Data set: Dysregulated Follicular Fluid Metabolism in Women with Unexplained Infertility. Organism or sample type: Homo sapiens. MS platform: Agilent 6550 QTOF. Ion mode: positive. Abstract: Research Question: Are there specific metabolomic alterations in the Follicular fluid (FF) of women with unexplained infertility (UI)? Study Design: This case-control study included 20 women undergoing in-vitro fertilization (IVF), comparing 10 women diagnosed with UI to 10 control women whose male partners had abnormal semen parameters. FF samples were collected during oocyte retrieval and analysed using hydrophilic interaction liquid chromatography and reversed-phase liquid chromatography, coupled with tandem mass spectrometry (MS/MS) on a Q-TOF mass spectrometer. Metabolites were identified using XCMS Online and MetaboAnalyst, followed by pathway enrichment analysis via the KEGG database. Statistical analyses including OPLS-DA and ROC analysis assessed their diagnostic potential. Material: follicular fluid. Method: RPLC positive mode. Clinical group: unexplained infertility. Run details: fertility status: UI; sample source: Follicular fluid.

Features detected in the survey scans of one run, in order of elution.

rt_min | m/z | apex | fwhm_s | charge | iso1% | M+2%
17.70 | 199.9747 | 2.7e2 | 12 | - | - | -
17.72 | 257.0422 | 2.8e3 | 43 | - | - | -
17.72 | 149.0687 | 9.0e2 | 32 | - | - | -
17.72 | 221.1127 | 6.2e2 | 66 | - | - | -
17.72 | 240.0272 | 4.6e2 | 23 | - | - | -
17.72 | 164.0476 | 3.7e2 | 11 | - | - | -
17.76 | 147.0434 | 1.2e3 | 12 | - | - | -
17.76 | 172.9883 | 6.9e2 | 49 | - | - | -
17.76 | 452.8780 | 5.2e2 | 70 | - | - | -
17.76 | 187.0617 | 5.0e2 | 11 | - | - | -
17.76 | 169.0847 | 4.4e2 | 44 | - | - | -
17.76 | 241.9536 | 4.3e2 | 13 | - | - | -
17.76 | 199.0936 | 3.8e2 | 18 | - | - | -
17.78 | 187.0028 | 4.3e2 | 42 | - | - | -
17.78 | 141.0348 | 3.5e2 | 13 | - | - | -
17.78 | 258.9653 | 3.0e2 | 13 | - | - | -
17.78 | 362.8577 | 3.0e2 | 10 | - | - | -
17.80 | 199.0437 | 5.9e2 | 47 | - | - | -
17.80 | 125.0223 | 5.1e2 | 13 | - | - | -
17.80 | 149.9448 | 4.7e2 | 26 | - | - | -
17.80 | 221.0760 | 4.6e2 | 31 | - | - | -
17.80 | 216.9674 | 3.7e2 | 15 | - | - | -
17.81 | 101.0782 | 4.2e2 | 24 | - | - | -
17.81 | 279.2297 | 3.2e2 | 13 | - | - | -
17.83 | 150.9416 | 1.2e3 | 87 | - | - | -
17.83 | 259.0570 | 8.7e2 | 42 | - | - | -
17.83 | 145.0690 | 5.5e2 | 23 | - | - | -
17.83 | 109.0278 | 3.5e2 | 34 | - | - | -
17.83 | 176.1011 | 3.3e2 | 19 | - | - | -
17.83 | 130.0856 | 3.2e2 | 17 | - | - | -
17.87 | 317.2443 | 5.2e2 | 7 | - | - | -
17.87 | 142.9819 | 4.8e2 | 54 | - | - | -
17.87 | 155.0419 | 3.6e2 | 27 | - | - | -
17.87 | 201.0991 | 3.6e2 | 11 | - | - | -
17.88 | 114.9834 | 1.2e3 | 59 | - | - | -
17.88 | 120.0454 | 5.8e2 | 21 | - | - | -
17.88 | 274.9816 | 5.2e2 | 29 | - | - | -
17.88 | 159.9734 | 2.8e2 | 10 | - | - | -
17.90 | 227.0754 | 5.6e2 | 68 | - | - | -
17.90 | 195.1193 | 4.8e2 | 19 | - | - | -
